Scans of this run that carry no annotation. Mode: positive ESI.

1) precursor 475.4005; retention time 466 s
masses <- c(475.3999, 391.3055, 239.1131, 223.1178, 221.1024, 194.0304, 171.0141, 155.0190, 153.0035, 135.0808)
heights <- c(56, 26, 40, 15, 7, 6, 100, 15, 15, 6)

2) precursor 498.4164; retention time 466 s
masses <- c(475.4002, 391.3060, 239.1131, 223.1182, 221.1024, 194.0301, 171.0141, 155.0191, 153.0035, 137.0086)
heights <- c(34, 21, 36, 15, 6, 5, 100, 18, 18, 3)

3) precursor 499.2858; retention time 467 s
masses <- c(499.2857, 476.4026, 392.3083, 240.1145, 239.1131, 223.1179, 172.0138, 171.0141, 155.0192, 153.0035)
heights <- c(100, 73, 27, 22, 31, 11, 28, 72, 15, 12)

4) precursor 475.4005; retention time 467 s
masses <- c(475.4006, 391.3052, 334.2456, 239.1130, 223.1170, 221.1020, 194.0309, 171.0141, 155.0190, 153.0034)
heights <- c(55, 25, 7, 45, 19, 5, 5, 100, 14, 19)

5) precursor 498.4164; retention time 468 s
masses <- c(475.4002, 391.3060, 239.1131, 223.1182, 221.1026, 194.0300, 171.0141, 155.0192, 153.0035, 137.0086)
heights <- c(32, 20, 34, 15, 6, 5, 100, 17, 17, 3)

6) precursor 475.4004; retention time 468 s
masses <- c(475.4006, 457.3858, 407.2999, 391.3051, 239.1129, 223.1174, 221.1025, 171.0141, 155.0190, 153.0033)
heights <- c(50, 6, 4, 27, 39, 18, 8, 100, 20, 18)

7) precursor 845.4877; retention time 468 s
masses <- c(845.4869, 771.4167, 766.7781, 731.2654, 543.2775, 469.2084, 390.2126, 325.1993, 238.8077, 193.1216)
heights <- c(100, 12, 1, 1, 17, 4, 1, 3, 1, 1)

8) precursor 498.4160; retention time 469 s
masses <- c(475.4003, 407.3012, 391.3061, 239.1131, 223.1182, 221.1023, 194.0301, 171.0141, 155.0192, 153.0035)
heights <- c(35, 3, 22, 36, 15, 7, 5, 100, 18, 18)

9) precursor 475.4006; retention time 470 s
masses <- c(475.3993, 391.3059, 239.1128, 223.1165, 221.1026, 207.0992, 177.0885, 171.0142, 155.0195, 153.0038)
heights <- c(56, 30, 42, 14, 7, 5, 11, 100, 15, 18)

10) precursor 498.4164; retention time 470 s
masses <- c(475.4001, 407.3004, 391.3060, 239.1130, 223.1181, 221.1024, 194.0303, 171.0141, 155.0192, 153.0035)
heights <- c(34, 3, 21, 37, 15, 6, 5, 100, 18, 17)

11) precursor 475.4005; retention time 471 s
masses <- c(475.4003, 457.3900, 391.3065, 239.1124, 223.1170, 221.1017, 171.0141, 155.0192, 153.0034, 137.0087)
heights <- c(62, 5, 27, 45, 23, 5, 100, 15, 18, 4)

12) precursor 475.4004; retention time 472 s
masses <- c(475.4007, 391.3074, 239.1126, 223.1156, 209.1153, 177.0884, 171.0141, 155.0193, 153.0037, 123.0806)
heights <- c(55, 23, 46, 12, 6, 8, 100, 14, 18, 6)

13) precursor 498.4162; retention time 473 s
masses <- c(475.4001, 391.3059, 239.1130, 223.1181, 221.1026, 194.0301, 171.0141, 155.0191, 153.0035, 137.0084)
heights <- c(32, 20, 35, 15, 6, 6, 100, 17, 17, 3)

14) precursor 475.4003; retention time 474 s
masses <- c(475.4004, 391.3051, 239.1109, 223.1150, 209.1157, 193.1202, 177.0883, 171.0141, 155.0191, 153.0035)
heights <- c(54, 22, 35, 16, 10, 9, 12, 100, 20, 15)

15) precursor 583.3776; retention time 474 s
masses <- c(583.3796, 538.3170, 468.2385, 465.2800, 223.1331, 211.1104, 161.0963, 155.0471, 135.0805, 98.9847)
heights <- c(100, 21, 5, 3, 10, 2, 2, 3, 5, 13)

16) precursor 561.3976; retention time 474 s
masses <- c(413.2877, 371.2404, 367.2447, 325.1986, 295.1880, 253.1409, 223.1303, 207.0991, 193.1198, 177.0885)
heights <- c(8, 20, 3, 19, 31, 23, 25, 47, 17, 100)

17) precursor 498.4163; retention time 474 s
masses <- c(475.4002, 407.3012, 391.3059, 239.1131, 223.1182, 221.1023, 194.0302, 171.0141, 155.0191, 153.0034)
heights <- c(34, 3, 22, 36, 15, 8, 5, 100, 19, 18)

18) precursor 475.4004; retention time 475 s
masses <- c(475.4006, 391.3066, 239.1115, 223.1156, 221.1023, 209.1149, 177.0882, 171.0142, 155.0194, 153.0040)
heights <- c(52, 30, 37, 15, 8, 13, 13, 100, 18, 19)

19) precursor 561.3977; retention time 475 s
masses <- c(413.2878, 371.2403, 367.2454, 325.1985, 295.1880, 253.1408, 223.1305, 207.0991, 193.1199, 177.0885)
heights <- c(10, 9, 5, 14, 24, 21, 25, 43, 16, 100)

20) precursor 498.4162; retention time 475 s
masses <- c(475.4001, 391.3060, 239.1131, 223.1182, 221.1025, 194.0303, 171.0141, 155.0192, 153.0035, 137.0085)
heights <- c(31, 20, 36, 15, 7, 4, 100, 18, 18, 3)

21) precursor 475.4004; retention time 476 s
masses <- c(475.4006, 407.2982, 391.3054, 239.1124, 223.1176, 221.1020, 177.0889, 171.0141, 155.0188, 153.0034)
heights <- c(54, 3, 23, 43, 19, 8, 5, 100, 18, 17)

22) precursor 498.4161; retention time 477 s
masses <- c(475.4003, 391.3061, 239.1131, 229.0805, 223.1182, 221.1024, 194.0303, 171.0141, 155.0192, 153.0035)
heights <- c(31, 20, 36, 6, 16, 6, 5, 100, 17, 17)

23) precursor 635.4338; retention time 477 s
masses <- c(255.1564, 253.1409, 239.1252, 223.1304, 209.1147, 207.0991, 193.1198, 179.1042, 177.0885, 163.0728)
heights <- c(7, 41, 15, 82, 11, 44, 32, 29, 100, 24)

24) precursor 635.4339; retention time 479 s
masses <- c(253.1408, 239.1252, 223.1303, 209.1147, 207.0991, 193.1199, 179.1041, 177.0885, 163.0727, 131.1069)
heights <- c(36, 15, 84, 9, 40, 31, 29, 100, 21, 6)

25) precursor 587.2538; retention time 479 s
masses <- c(239.1617, 227.0835, 223.1305, 211.1096, 209.1510, 193.1198, 183.0575, 155.0469, 135.0807, 98.9847)
heights <- c(4, 100, 7, 7, 5, 23, 4, 19, 18, 88)

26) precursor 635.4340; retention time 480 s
masses <- c(253.1409, 239.1252, 223.1304, 209.1146, 207.0991, 193.1199, 179.1041, 177.0885, 163.0729, 131.1069)
heights <- c(33, 17, 82, 10, 42, 34, 30, 100, 21, 6)

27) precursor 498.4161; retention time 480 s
masses <- c(475.3999, 407.3016, 391.3058, 239.1131, 223.1182, 221.1024, 194.0301, 171.0141, 155.0191, 153.0035)
heights <- c(29, 2, 20, 34, 15, 7, 5, 100, 17, 16)

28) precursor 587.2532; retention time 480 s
masses <- c(239.1612, 227.0834, 223.1304, 211.1096, 209.1513, 193.1199, 161.0962, 155.0469, 135.0806, 98.9847)
heights <- c(3, 77, 5, 11, 3, 16, 19, 23, 13, 100)

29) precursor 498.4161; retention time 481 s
masses <- c(475.4001, 391.3060, 239.1131, 223.1182, 221.1024, 194.0302, 171.0141, 155.0191, 153.0035, 137.0087)
heights <- c(31, 20, 35, 14, 7, 5, 100, 17, 18, 3)

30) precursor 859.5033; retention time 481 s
masses <- c(859.5025, 759.4202, 746.2472, 670.3232, 657.3081, 643.8776, 557.2938, 543.2781, 503.3359, 339.2134)
heights <- c(100, 1, 1, 1, 2, 1, 15, 14, 1, 3)

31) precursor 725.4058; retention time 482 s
masses <- c(725.4054, 693.3785, 651.3324, 607.3055, 303.0501, 295.1871, 261.2216, 207.0994, 177.0884, 121.1016)
heights <- c(17, 14, 18, 10, 100, 3, 3, 4, 10, 2)

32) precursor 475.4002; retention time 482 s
masses <- c(475.3997, 391.3049, 239.1128, 223.1178, 194.1151, 177.0888, 171.0141, 163.0726, 155.0192, 153.0034)
heights <- c(53, 24, 44, 19, 9, 9, 100, 8, 19, 19)

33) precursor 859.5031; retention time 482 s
masses <- c(859.5026, 847.8977, 657.3077, 557.2932, 550.4687, 543.2794, 339.2150, 212.2679, 193.1221, 79.0419)
heights <- c(100, 2, 2, 12, 2, 16, 4, 2, 2, 2)

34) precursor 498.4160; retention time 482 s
masses <- c(475.3999, 391.3058, 239.1130, 223.1181, 221.1024, 194.0301, 171.0140, 155.0191, 153.0035, 137.0084)
heights <- c(33, 21, 39, 15, 6, 5, 100, 18, 18, 3)

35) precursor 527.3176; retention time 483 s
masses <- c(527.3181, 465.2800, 423.2328, 379.2066, 365.2665, 291.1932, 237.1462)
heights <- c(10, 24, 100, 8, 16, 5, 5)

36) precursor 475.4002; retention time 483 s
masses <- c(475.3993, 391.3067, 281.1724, 239.1122, 223.1167, 194.1154, 171.0142, 163.0729, 155.0193, 153.0035)
heights <- c(51, 25, 9, 40, 14, 15, 100, 21, 15, 20)

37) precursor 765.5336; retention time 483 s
masses <- c(339.2142, 269.1725, 253.1408, 239.1615, 223.1304, 207.0991, 193.1198, 177.0885, 131.1069, 59.0500)
heights <- c(7, 21, 34, 9, 100, 20, 69, 76, 4, 4)

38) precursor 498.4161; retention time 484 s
masses <- c(475.4001, 391.3060, 239.1131, 223.1182, 221.1026, 194.0302, 171.0141, 155.0192, 153.0035, 137.0086)
heights <- c(33, 20, 34, 14, 7, 5, 100, 17, 17, 3)

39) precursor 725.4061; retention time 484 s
masses <- c(725.4060, 693.3798, 651.3331, 649.3849, 607.3093, 413.2872, 303.0504, 295.1885, 207.0990, 177.0883)
heights <- c(79, 47, 100, 9, 33, 9, 52, 17, 15, 47)

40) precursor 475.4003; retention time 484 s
masses <- c(475.3997, 391.3056, 239.1124, 223.1170, 221.1029, 194.1152, 177.0888, 171.0142, 155.0194, 153.0037)
heights <- c(52, 24, 46, 13, 7, 20, 10, 100, 17, 18)

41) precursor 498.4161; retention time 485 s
masses <- c(475.4001, 407.3015, 391.3060, 239.1130, 223.1181, 221.1025, 194.0302, 171.0141, 155.0191, 153.0034)
heights <- c(33, 3, 21, 36, 14, 7, 5, 100, 18, 17)

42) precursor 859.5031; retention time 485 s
masses <- c(859.5016, 785.4312, 700.7902, 557.2914, 543.2747, 339.2147, 337.3646, 280.8062, 177.0870, 68.9181)
heights <- c(100, 2, 2, 14, 12, 4, 1, 1, 1, 1)

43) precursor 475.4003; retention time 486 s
masses <- c(475.3994, 391.3060, 285.1683, 239.1133, 209.1146, 177.0884, 171.0141, 163.0727, 155.0194, 153.0037)
heights <- c(62, 22, 14, 32, 67, 19, 100, 59, 17, 20)

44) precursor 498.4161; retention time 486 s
masses <- c(475.4001, 407.3009, 391.3060, 239.1131, 223.1182, 221.1025, 194.0302, 171.0141, 155.0191, 153.0035)
heights <- c(34, 3, 22, 38, 15, 7, 5, 100, 18, 18)

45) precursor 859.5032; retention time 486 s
masses <- c(859.5023, 785.4323, 746.3925, 670.3172, 557.2912, 543.2778, 469.2097, 379.1070, 346.3857, 339.2151)
heights <- c(100, 4, 3, 2, 12, 14, 3, 2, 2, 3)

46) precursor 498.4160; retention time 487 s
masses <- c(475.4002, 407.3010, 391.3060, 239.1131, 223.1182, 221.1024, 194.0301, 171.0141, 155.0192, 153.0035)
heights <- c(34, 3, 21, 37, 14, 7, 4, 100, 18, 18)

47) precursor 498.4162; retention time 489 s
masses <- c(475.4001, 391.3059, 239.1131, 223.1182, 221.1025, 194.0302, 171.0141, 155.0191, 153.0035, 137.0086)
heights <- c(32, 20, 36, 14, 7, 5, 100, 17, 18, 3)

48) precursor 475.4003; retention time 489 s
masses <- c(475.4006, 391.3060, 383.2197, 239.1133, 223.1179, 221.1025, 194.0302, 171.0141, 155.0192, 153.0035)
heights <- c(51, 23, 4, 40, 15, 8, 4, 100, 17, 15)

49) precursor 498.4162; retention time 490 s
masses <- c(475.4002, 391.3061, 239.1131, 223.1182, 221.1025, 194.0302, 171.0141, 155.0192, 153.0035, 137.0085)
heights <- c(30, 19, 35, 15, 7, 5, 100, 18, 18, 3)

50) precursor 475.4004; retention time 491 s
masses <- c(475.4009, 391.3059, 239.1127, 223.1181, 209.1165, 194.0300, 171.0141, 155.0194, 153.0037, 135.0809)
heights <- c(59, 27, 44, 18, 4, 6, 100, 19, 16, 5)

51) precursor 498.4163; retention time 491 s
masses <- c(475.4001, 457.3889, 391.3059, 239.1131, 223.1182, 221.1025, 194.0302, 171.0141, 155.0191, 153.0035)
heights <- c(33, 3, 20, 37, 15, 7, 5, 100, 19, 18)

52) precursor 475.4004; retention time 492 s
masses <- c(475.4008, 407.3017, 391.3052, 239.1124, 223.1173, 221.1028, 194.0303, 171.0141, 155.0193, 153.0033)
heights <- c(59, 6, 23, 39, 17, 8, 5, 100, 21, 18)

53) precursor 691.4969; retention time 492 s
masses <- c(295.1880, 269.1724, 265.1779, 253.1408, 239.1617, 223.1304, 207.0990, 193.1199, 177.0885, 131.1068)
heights <- c(17, 12, 6, 27, 5, 85, 28, 67, 100, 5)

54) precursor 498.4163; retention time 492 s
masses <- c(475.4002, 407.3005, 391.3060, 239.1131, 223.1181, 221.1024, 194.0300, 171.0141, 155.0192, 153.0035)
heights <- c(32, 3, 22, 35, 15, 7, 5, 100, 18, 17)

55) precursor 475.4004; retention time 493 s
masses <- c(475.4002, 391.3076, 239.1120, 223.1180, 221.1027, 194.0305, 177.0869, 171.0141, 155.0189, 153.0033)
heights <- c(63, 23, 38, 17, 7, 5, 4, 100, 20, 18)

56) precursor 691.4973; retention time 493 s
masses <- c(295.1878, 269.1731, 265.1775, 253.1409, 223.1303, 207.0989, 193.1198, 177.0885, 131.1068, 59.0501)
heights <- c(19, 9, 4, 20, 82, 28, 65, 100, 5, 4)

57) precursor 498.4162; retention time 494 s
masses <- c(475.4000, 391.3059, 239.1130, 223.1181, 221.1024, 194.0302, 171.0140, 155.0191, 153.0034, 137.0084)
heights <- c(32, 19, 34, 15, 7, 5, 100, 18, 18, 3)

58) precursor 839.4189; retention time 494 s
masses <- c(839.4181, 795.9824, 587.2838, 586.2759, 457.1829, 447.7293, 261.1100, 231.0999, 206.0516, 205.0473)
heights <- c(100, 2, 4, 9, 3, 2, 49, 2, 1, 27)

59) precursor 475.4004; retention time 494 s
masses <- c(475.4014, 407.3022, 391.3054, 239.1128, 223.1180, 221.1025, 194.0303, 171.0141, 155.0193, 153.0034)
heights <- c(67, 5, 27, 46, 14, 6, 4, 100, 22, 20)

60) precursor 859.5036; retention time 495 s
masses <- c(859.5033, 857.6583, 785.4232, 770.0210, 746.2808, 605.2418, 557.2954, 543.2778, 469.1987, 325.2012)
heights <- c(100, 3, 8, 3, 3, 5, 10, 11, 4, 3)

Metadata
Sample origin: Hypericum kalmianum
Instrument: Orbitrap Fusion
Material: leaf
Setting: botanical garden, adult live plants
Data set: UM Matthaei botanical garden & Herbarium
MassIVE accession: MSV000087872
